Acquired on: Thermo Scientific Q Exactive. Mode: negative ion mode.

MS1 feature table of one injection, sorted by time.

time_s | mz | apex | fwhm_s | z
985 | 158.925 | 5.0e4 | 41 | -
985 | 296.870 | 3.9e4 | 33 | -
986 | 236.903 | 1.9e5 | 38 | -
986 | 194.937 | 5.5e4 | 40 | -
986 | 96.939 | 2.6e5 | 3 | -
986 | 94.951 | 9.8e4 | 3 | -
986 | 78.936 | 8.3e4 | 3 | -
986 | 194.901 | 6.7e4 | 29 | -
986 | 96.985 | 5.6e4 | 7 | -
987 | 98.956 | 5.2e4 | 38 | -
988 | 156.999 | 1.2e5 | 48 | -
988 | 155.064 | 3.7e4 | 3 | -
990 | 274.872 | 3.4e5 | 36 | -
990 | 270.926 | 5.6e4 | 35 | -
990 | 96.985 | 5.2e4 | 4 | -
990 | 356.898 | 3.7e4 | 32 | -
991 | 314.880 | 2.3e5 | 34 | -
991 | 234.914 | 3.8e5 | 40 | -
992 | 97.000 | 2.5e5 | 5 | -
992 | 95.010 | 1.0e5 | 7 | -
992 | 78.981 | 8.1e4 | 10 | -
992 | 141.071 | 6.0e4 | 10 | -
992 | 155.063 | 4.6e4 | 8 | -
992 | 130.135 | 4.3e4 | 10 | -
993 | 246.950 | 4.0e4 | 41 | -
993 | 92.975 | 6.3e4 | 113 | -
993 | 235.913 | 4.1e4 | 39 | -
993 | 332.891 | 4.1e4 | 33 | -
993 | 278.921 | 3.4e4 | 43 | -
994 | 96.939 | 2.4e5 | 22 | -
994 | 78.937 | 8.0e4 | 21 | -
994 | 156.936 | 4.4e4 | 42 | -
995 | 348.912 | 8.3e4 | 36 | -
995 | 99.047 | 6.3e4 | 229 | -
996 | 97.000 | 2.4e5 | 10 | -
996 | 167.983 | 5.3e4 | 67 | -
996 | 374.847 | 4.7e4 | 29 | -
996 | 253.924 | 4.2e4 | 38 | -
996 | 252.924 | 3.9e5 | 41 | -
996 | 96.939 | 2.2e5 | 9 | -
996 | 97.000 | 1.7e5 | 4 | -
996 | 94.951 | 9.8e4 | 3 | -
996 | 352.850 | 9.7e4 | 33 | -
996 | 198.983 | 7.5e4 | 44 | -
996 | 95.010 | 7.5e4 | 3 | -
996 | 78.936 | 7.4e4 | 4 | -
996 | 196.902 | 7.0e4 | 24 | -
996 | 358.887 | 5.6e4 | 39 | -
997 | 140.964 | 6.1e4 | 18 | -
997 | 175.946 | 6.5e4 | 41 | -
998 | 174.937 | 7.3e4 | 34 | -
998 | 176.944 | 4.7e4 | 41 | -
999 | 312.891 | 1.3e5 | 38 | -
999 | 141.071 | 5.7e4 | 7 | -
999 | 130.135 | 3.9e4 | 10 | -
999 | 330.902 | 1.4e5 | 37 | -
999 | 78.981 | 7.3e4 | 23 | -
999 | 155.064 | 4.6e4 | 9 | -
999 | 270.889 | 3.9e4 | 27 | -
1000 | 200.943 | 5.4e4 | 43 | -
1000 | 80.963 | 5.0e4 | 59 | -
1000 | 196.904 | 4.6e4 | 24 | -
1000 | 95.976 | 9.4e4 | 38 | -
1000 | 314.931 | 5.6e4 | 39 | -
1000 | 122.025 | 5.0e4 | 29 | -
1000 | 196.929 | 3.9e4 | 32 | -
1000 | 280.910 | 3.8e4 | 40 | -
1001 | 86.000 | 2.1e5 | 109 | -
1001 | 275.872 | 5.4e4 | 36 | -
1001 | 194.901 | 5.3e4 | 5 | -
1001 | 274.880 | 4.7e4 | 35 | -
1002 | 95.010 | 1.1e5 | 17 | -
1002 | 168.981 | 3.9e4 | 58 | -
1002 | 192.911 | 1.4e5 | 43 | -
1003 | 94.951 | 1.2e5 | 13 | -
1003 | 350.861 | 1.1e5 | 32 | 1
1003 | 273.883 | 1.6e5 | 36 | -
1004 | 91.030 | 3.6e4 | 13 | -
1005 | 136.991 | 1.1e5 | 83 | -
1006 | 96.985 | 6.7e4 | 32 | -
1007 | 94.951 | 1.2e5 | 4 | -
1007 | 156.998 | 1.4e5 | 21 | -
1008 | 313.931 | 7.3e4 | 4 | -
1008 | 278.001 | 6.5e4 | 5 | -
1008 | 99.009 | 4.8e4 | 64 | -
1008 | 352.862 | 4.4e4 | 6 | -
1009 | 95.980 | 4.0e5 | 204 | -
1009 | 146.966 | 2.9e5 | 5 | -
1010 | 96.977 | 2.6e5 | 189 | -
1010 | 180.041 | 3.7e4 | 203 | -
1010 | 78.981 | 5.9e4 | 8 | -
1010 | 173.104 | 3.5e4 | 39 | -
1011 | 157.053 | 2.4e5 | 3 | -
1011 | 97.000 | 2.0e5 | 10 | -
1011 | 155.064 | 5.1e4 | 15 | -
1011 | 87.020 | 4.3e4 | 57 | -
1011 | 136.017 | 3.4e4 | 49 | -
1011 | 130.135 | 4.2e4 | 21 | -
1011 | 365.052 | 3.5e4 | 22 | -
1012 | 185.076 | 4.0e5 | 2 | -
